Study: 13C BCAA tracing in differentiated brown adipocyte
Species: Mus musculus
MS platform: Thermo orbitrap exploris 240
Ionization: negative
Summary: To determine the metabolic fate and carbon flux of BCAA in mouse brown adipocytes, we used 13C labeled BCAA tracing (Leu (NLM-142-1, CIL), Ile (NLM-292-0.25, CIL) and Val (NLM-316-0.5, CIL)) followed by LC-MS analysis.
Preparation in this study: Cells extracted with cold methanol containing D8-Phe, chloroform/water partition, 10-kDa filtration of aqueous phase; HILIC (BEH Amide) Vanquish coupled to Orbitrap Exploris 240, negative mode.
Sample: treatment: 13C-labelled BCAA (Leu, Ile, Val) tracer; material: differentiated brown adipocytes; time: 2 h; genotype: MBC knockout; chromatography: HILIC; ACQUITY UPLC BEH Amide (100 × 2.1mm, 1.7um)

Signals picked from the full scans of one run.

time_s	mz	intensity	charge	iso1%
467	246.9813	9.0e4	-	-
467	173.9575	8.8e4	-	-
467	299.0064	8.5e4	-	-
467	210.9316	7.5e4	-	-
467	180.0639	7.5e4	-	-
467	283.0287	7.4e4	-	-
467	237.9500	6.9e4	-	-
467	174.9548	6.4e4	-	-
468	132.0303	5.1e5	-	-
468	323.0288	4.4e5	1	12
468	613.1402	3.9e5	1	21
469	294.9350	2.0e5	-	-
469	312.9456	7.9e4	-	-
469	88.9880	9.3e5	-	-
469	566.1234	5.3e5	1	19
469	216.9575	2.5e5	-	-
469	621.0855	1.8e5	1	25
469	603.0749	1.8e5	-	-
469	319.0438	1.6e5	-	-
469	301.0332	1.4e5	-	-
469	315.0123	9.6e4	-	-
469	350.0154	8.5e4	-	-
469	278.9677	8.4e4	-	-
469	590.0067	7.1e4	-	-
469	777.1593	6.9e4	-	-
469	310.9940	6.4e4	-	-
469	361.0662	6.2e4	-	-
470	96.9696	8.8e5	-	-
470	443.0461	7.1e5	1	7
470	632.1003	6.7e5	-	-
470	96.9601	5.3e5	-	-
470	192.0180	4.7e5	-	-
470	654.0825	3.6e5	-	-
470	776.0838	3.2e5	-	-
470	288.0060	2.5e5	-	-
470	798.0662	2.3e5	1	18
470	452.0363	1.9e5	-	-
470	465.0281	1.5e5	-	-
470	174.9373	1.4e5	-	-
470	676.0647	1.3e5	-	-
470	382.0557	1.3e5	-	-
470	307.9966	1.1e5	-	-
470	120.9808	1.0e5	-	-
470	499.0416	9.5e4	-	-
470	415.9900	9.1e4	-	-
470	470.0470	8.6e4	-	-
470	394.9782	8.5e4	-	-
470	238.9055	8.2e4	-	-
470	289.9950	8.1e4	-	-
470	270.9255	7.9e4	-	-
470	399.0096	7.7e4	-	-
470	247.9844	7.5e4	-	-
470	211.0256	7.1e4	-	-
470	351.9688	7.0e4	-	-
470	382.0419	6.7e4	-	-
470	547.1215	6.5e4	-	-
471	118.9986	4.9e5	-	-
471	154.9751	4.7e5	-	-
471	191.0198	4.1e5	1	12
471	314.9654	2.8e5	-	-
471	378.9945	2.8e5	-	-
471	232.9524	2.7e5	-	-
471	303.0835	1.7e5	-	-
471	312.8557	1.2e5	-	-
471	310.8550	8.9e4	-	-
471	313.9691	8.9e4	-	-
471	820.0483	8.8e4	-	-
471	306.8571	8.8e4	-	-
471	309.8561	7.7e4	-	-
471	166.9750	6.8e4	-	-
471	329.9876	6.4e4	-	-
472	314.0137	2.6e5	-	-
472	288.9497	2.2e5	-	-
472	455.0472	1.7e5	-	-
472	235.9916	1.4e5	-	-
472	347.0393	1.3e5	-	-
472	310.9300	1.3e5	-	-
472	262.9532	9.4e4	-	-
472	396.0163	9.0e4	-	-
472	300.0491	7.1e4	-	-
472	181.9860	6.7e4	-	-
473	587.0300	4.0e5	1	18
473	297.0036	1.9e5	-	-
473	189.0405	1.1e5	-	-
473	129.0194	8.7e4	-	-
473	588.1054	6.3e4	-	-
473	236.0235	4.6e5	-	-
473	271.0573	2.9e5	-	-
473	467.0349	2.1e5	-	-
473	260.0412	1.5e5	-	-
475	359.0638	5.8e5	1	11
475	175.0247	2.3e5	-	-
476	441.0671	1.6e5	-	-
476	168.9909	7.7e4	-	-
478	561.1082	9.4e4	-	-
478	237.9501	9.0e4	-	-
478	247.9900	7.2e4	-	-
478	278.0006	3.2e5	-	-
478	376.0428	2.2e5	-	-
478	398.0248	1.1e5	-	-
479	588.0752	1.7e5	-	-
480	232.9791	1.9e5	-	-
480	173.9574	1.2e5	1	18
480	210.9316	1.1e5	-	-
480	146.9660	1.1e5	-	-
480	174.9548	9.3e4	-	-
480	181.0094	7.3e4	-	-
481	313.9311	5.2e5	-	-
481	208.9346	2.5e5	-	-
481	196.9943	1.4e5	-	-
481	246.9812	1.1e5	-	-
481	305.0233	9.3e4	-	-
481	399.9238	7.7e4	-	-
481	263.0126	7.3e4	-	-
482	259.0225	1.5e5	-	-
482	232.9247	1.3e5	-	-
482	580.0590	1.1e5	-	-
483	426.0219	5.2e5	1	10
483	154.0622	2.2e5	-	-
483	154.9474	1.8e5	-	-
483	448.0040	1.1e5	-	-
483	204.0150	8.8e4	-	-
483	117.0194	4.4e5	1	9
483	161.0091	1.9e5	1	11
483	677.1129	1.4e5	-	-
483	322.0447	8.4e4	-	-
484	78.9590	3.4e5	-	-
484	166.9750	2.6e5	-	-
484	244.9525	9.8e4	-	-
484	196.0129	7.1e4	-	-
485	176.9570	1.6e5	-	-
485	258.9602	1.4e5	-	-
486	310.9299	6.3e5	-	-
486	310.9576	2.5e5	-	-
486	254.9004	1.7e5	-	-
486	261.0729	1.7e5	-	-
486	214.9419	1.7e5	-	-
486	274.9341	8.0e4	-	-
486	328.9404	7.3e4	-	-
487	338.0666	3.0e5	-	-
487	362.0503	7.4e4	-	-
488	196.9761	4.8e5	-	-
488	247.0572	1.7e5	-	-
488	194.0297	2.0e5	-	-
488	260.9758	1.1e5	-	-
488	282.9578	9.1e4	-	-
488	505.9788	8.1e4	-	-
488	233.9574	7.6e4	-	-
488	191.0130	6.7e4	-	-
489	178.9727	2.4e5	-	-
489	577.0117	1.5e5	-	-
489	317.0281	1.4e5	-	-
489	158.9934	6.6e4	-	-
490	173.0091	1.4e5	1	12
490	412.0682	1.3e5	-	-
490	202.0736	6.7e4	-	-
491	111.0088	3.1e5	-	-
491	174.9469	2.3e5	-	-
491	402.9946	1.7e5	-	-
491	140.0117	1.6e5	-	-
491	189.0042	1.1e5	-	-
491	195.0332	6.7e4	-	-
492	96.9696	6.8e5	-	-
492	441.0329	1.2e5	-	-
492	184.0016	1.1e5	-	-
492	292.9947	8.4e4	-	-
492	218.9465	6.7e4	-	-
493	140.0118	3.4e5	-	-
493	222.0149	2.1e5	-	-
493	610.1133	1.1e5	1	24
493	304.0182	8.5e4	-	-
493	237.9886	7.7e4	-	-
493	259.9707	6.3e4	-	-
496	292.9471	8.9e5	-	-
496	601.0093	4.2e5	-	-
496	259.0225	1.9e5	-	-
496	622.9912	1.8e5	-	-
496	184.9857	1.6e5	-	-
496	425.0804	7.3e4	-	-
497	376.0296	8.0e4	-	-
497	495.9565	6.9e4	-	-
498	101.0244	3.7e5	-	-
499	582.1184	1.2e5	-	-
500	527.9708	6.5e5	1	10
500	587.9793	4.0e5	1	20
500	263.4754	1.8e5	-	-
500	549.9526	1.7e5	-	-
500	609.9613	1.4e5	-	-
500	293.4861	1.4e5	-	-
500	193.0243	1.1e5	-	-
500	576.0274	9.6e4	-	-
500	625.9348	8.2e4	-	-
500	603.9550	7.3e4	-	-
501	136.9646	7.3e5	-	-
501	312.9190	3.4e5	-	-
501	78.9590	2.7e5	-	-
501	408.9576	1.9e5	-	-
501	422.0873	1.7e5	-	-
501	164.0214	6.8e4	-	-
502	256.9704	7.6e4	-	-
502	256.9235	7.2e4	-	-
502	400.9557	8.1e4	-	-
503	521.9836	2.0e5	-	-
503	305.0451	8.4e4	-	-
503	235.9916	7.6e4	-	-
504	236.9880	2.8e5	1	6
504	313.9240	2.3e5	-	-
504	742.0688	7.0e4	-	-
505	168.0431	2.5e5	-	-
505	305.0689	2.4e5	-	-
505	633.1271	1.8e5	-	-
505	667.0649	1.4e5	-	-
506	482.9613	7.4e5	1	11
506	242.0800	6.5e5	1	8
506	372.9605	4.7e5	-	-
506	520.9995	3.8e5	-	-
506	502.9889	2.8e5	-	-
506	121.0885	2.4e5	-	-
506	503.9729	2.3e5	-	-
506	602.9904	9.7e4	-	-
506	504.9434	9.1e4	-	-
506	542.9816	9.0e4	-	-
506	564.9518	8.3e4	-	-
506	402.9945	7.1e4	-	-
506	394.9425	7.1e4	-	-
506	324.0832	6.5e4	-	-
506	96.9601	4.3e5	-	-
506	294.9936	3.1e5	-	-
506	372.9704	2.6e5	1	10
506	314.9655	1.8e5	-	-
506	373.9445	1.4e5	-	-
506	270.9255	1.4e5	-	-
506	143.9157	1.0e5	-	-
506	293.9972	8.7e4	-	-
506	455.9964	8.5e4	-	-
506	191.0255	7.8e4	-	-
506	174.9374	7.8e4	-	-
506	371.9741	7.1e4	-	-
506	369.9132	7.0e4	-	-
506	252.9151	6.3e4	-	-
507	195.9058	8.6e5	-	-
507	298.9130	4.8e5	-	-
507	316.9236	2.6e5	-	-
507	207.0421	2.1e5	-	-
507	87.0087	1.9e5	-	-
507	518.9838	1.6e5	-	-
507	196.8949	1.6e5	-	-
507	274.8725	8.6e4	-	-
507	372.9128	7.7e4	-	-
507	191.0147	7.4e4	-	-
507	338.9048	6.3e4	-	-
507	202.0731	6.3e4	-	-
508	495.9566	7.7e4	-	-
508	262.9533	7.5e4	-	-
509	252.9243	3.6e5	-	-
509	481.9771	1.5e5	-	-
509	497.9723	9.8e4	-	-
509	479.9617	9.5e4	-	-
509	480.9455	6.4e4	-	-
510	346.9335	1.3e5	-	-
510	270.8889	7.1e4	-	-
510	537.9784	7.1e4	-	-
511	174.9469	4.2e5	-	-
511	273.8832	2.8e5	1	9
511	234.9138	1.6e5	-	-
511	330.9018	1.4e5	1	18
511	323.9893	1.1e5	-	-
511	314.9080	5.8e5	-	-
511	388.9067	3.1e5	1	15
511	192.9114	2.9e5	-	-
511	338.9883	2.0e5	-	-
511	176.9359	1.6e5	-	-
511	336.8775	1.4e5	-	-
511	336.8900	1.3e5	-	-
511	312.8912	1.1e5	-	-
511	322.9577	9.4e4	-	-
511	353.9993	8.5e4	-	-
512	191.0229	1.9e5	-	-
512	135.9451	1.4e5	-	-
512	273.8908	8.6e4	1	18
512	348.9115	8.1e4	-	-
512	153.9911	7.0e4	-	-
512	535.9626	6.5e4	-	-
513	196.9028	1.5e5	-	-
513	274.8802	1.0e5	1	20
514	196.9100	1.0e5	-	-
516	196.9045	8.2e4	-	-
516	117.9287	8.0e4	-	-
518	179.0381	1.7e5	-	-
519	270.0031	7.6e4	-	-
519	338.8922	7.4e4	-	-
520	201.0255	7.3e5	-	-
520	161.0455	2.3e5	-	-
523	255.1076	6.9e5	1	9
523	154.0622	2.5e5	-	-
523	337.1108	2.0e5	1	9
523	369.1976	1.2e5	-	-
523	293.0634	9.5e4	-	-
523	271.0815	8.9e4	-	-
523	131.0827	8.1e4	-	-
523	347.2156	7.8e4	-	-
523	419.1133	6.7e4	-	-
524	315.1162	7.6e4	-	-
525	192.9114	2.1e5	-	-
528	179.0381	2.0e5	-	-
528	355.9774	1.4e5	-	-
529	145.0983	7.6e5	1	7
529	319.0636	6.5e5	1	4
529	278.0006	5.8e5	-	-
529	227.1014	3.5e5	1	9
529	287.1100	1.0e5	-	-
529	146.9660	9.8e4	-	-
529	309.1047	9.6e4	-	-
530	172.9609	1.0e5	-	-
530	112.9856	8.5e5	-	-
531	121.0885	2.2e5	-	-
532	174.9550	3.3e5	-	-
533	161.0455	2.3e5	-	-
533	263.0126	6.8e4	-	-
534	195.9058	6.4e5	-	-
535	90.0277	9.9e4	-	-
535	304.1880	7.1e4	-	-
536	179.0381	1.9e5	-	-
536	323.1461	6.5e4	-	-
537	201.0255	9.0e5	1	13
538	96.9696	2.2e5	-	-
538	188.9516	8.6e4	-	-
539	94.9806	2.2e5	-	-
539	202.0726	6.2e4	-	-
540	247.9900	1.9e5	-	-
540	365.0312	1.5e5	-	-
541	116.9286	6.6e5	-	-
541	96.9696	2.1e5	-	-
542	192.9553	8.0e4	-	-
543	179.0381	1.9e5	-	-
544	174.9547	3.6e5	-	-
548	447.0346	7.1e4	-	-
550	325.9675	7.7e4	-	-
552	166.9837	3.6e5	-	-
553	196.9943	4.6e5	-	-
553	119.0350	3.7e5	-	-
554	217.0030	4.4e5	-	-
556	154.9474	7.1e5	-	-
556	283.0287	3.0e5	-	-
556	121.0885	1.8e5	-	-
556	129.0558	6.9e4	-	-
557	237.9502	1.6e5	-	-
559	126.9051	1.5e5	-	-
560	116.9286	5.8e5	-	-
560	174.9547	4.0e5	-	-
561	196.9943	4.7e5	-	-
562	101.0244	2.7e5	-	-
563	223.0200	2.2e5	-	-
564	194.9093	7.7e4	-	-
566	133.0143	5.7e5	-	-
566	202.0728	6.3e4	-	-
567	236.9531	3.9e5	-	-
567	350.8600	2.0e5	-	-
567	381.0093	8.9e4	-	-
567	112.9856	9.1e5	-	-
567	116.9286	5.5e5	-	-
568	202.0830	1.0e5	-	-
570	174.9547	4.2e5	-	-
570	392.9074	7.0e4	-	-
571	154.9474	7.7e5	-	-
571	75.0087	2.2e5	-	-
571	179.0381	2.2e5	-	-
573	195.9058	6.8e5	-	-
573	119.0350	4.3e5	-	-
574	312.8991	6.9e4	-	-
575	174.9924	9.1e4	-	-
576	133.0143	5.4e5	-	-
578	75.0087	2.3e5	-	-
578	192.9114	2.2e5	-	-
579	179.0381	2.2e5	-	-
580	173.9575	6.7e5	-	-
581	116.9286	5.4e5	-	-
582	112.9856	8.8e5	-	-
582	250.9816	1.2e5	-	-
583	154.9474	8.1e5	-	-
583	133.0143	4.8e5	-	-
583	166.9837	4.3e5	-	-
583	114.9363	9.1e4	-	-
585	179.0381	2.1e5	-	-
585	233.9243	1.9e5	-	-
585	305.0233	1.2e5	-	-
585	133.0143	5.1e5	-	-
585	234.9215	1.2e5	-	-
586	174.9621	9.7e4	-	-
586	683.2677	7.1e4	-	-
587	227.0049	2.5e5	-	-
587	299.0064	1.6e5	-	-
587	234.9759	1.1e5	-	-
588	391.9079	2.8e5	-	-
589	217.0030	5.0e5	-	-
589	119.0350	4.2e5	-	-
589	116.9286	4.9e5	-	-
589	103.0401	7.7e4	-	-
590	295.9205	1.0e5	-	-
590	244.9611	8.4e4	-	-
